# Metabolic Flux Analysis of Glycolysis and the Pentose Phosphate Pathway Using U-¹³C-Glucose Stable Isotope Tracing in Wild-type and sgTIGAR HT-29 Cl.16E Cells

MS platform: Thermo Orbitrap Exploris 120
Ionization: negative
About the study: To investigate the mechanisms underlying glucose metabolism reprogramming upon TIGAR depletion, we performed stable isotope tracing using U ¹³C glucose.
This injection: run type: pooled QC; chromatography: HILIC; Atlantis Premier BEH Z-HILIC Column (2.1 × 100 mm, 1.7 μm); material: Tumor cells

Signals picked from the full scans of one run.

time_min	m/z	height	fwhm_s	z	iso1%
7.34	118.9926	4.2e4	12	-	-
7.35	85.0295	3.3e4	3	-	-
7.35	109.0156	4.8e4	7	-	-
7.35	80.9168	3.4e4	20	-	-
7.36	91.0301	1.1e5	79	-	-
7.36	111.0200	6.4e4	7	-	-
7.37	118.9926	4.3e4	3	-	-
7.37	118.9183	2.3e4	120	-	-
7.38	145.0982	1.1e5	2	-	-
7.38	117.9287	1.0e5	4	-	-
7.39	83.0251	1.0e5	2	-	-
7.39	80.0016	9.6e4	5	-	-
7.39	112.0152	4.9e4	3	-	-
7.39	102.0560	3.9e4	23	-	-
7.39	95.0250	3.2e4	2	1	6
7.39	116.0717	1.2e5	5	-	-
7.39	92.0254	1.0e5	3	-	-
7.39	96.0091	6.2e4	9	-	-
7.40	96.0203	1.2e5	2	-	-
7.40	143.1077	5.7e4	5	-	-
7.40	112.9993	3.2e4	5	-	-
7.40	118.9269	2.4e4	16	-	-
7.41	94.9806	9.4e4	6	-	-
7.41	112.0153	4.7e4	2	-	-
7.41	156.8948	3.0e4	17	-	-
7.41	116.9725	2.5e4	37	-	-
7.42	95.0250	3.2e4	3	-	-
7.43	83.0251	1.0e5	3	-	-
7.44	80.0016	9.9e4	3	-	-
7.44	72.9931	7.5e4	2	-	-
7.45	96.0203	1.2e5	3	-	-
7.45	117.9287	9.0e4	7	-	-
7.45	78.9188	3.0e4	2	-	-
7.46	134.0472	2.1e5	19	-	-
7.46	118.0162	6.9e4	2	-	-
7.46	109.0156	5.3e4	6	-	-
7.46	100.9461	2.9e4	13	-	-
7.47	136.8917	7.6e4	21	-	-
7.47	75.0088	3.8e4	13	-	-
7.47	85.0295	3.7e4	22	1	6
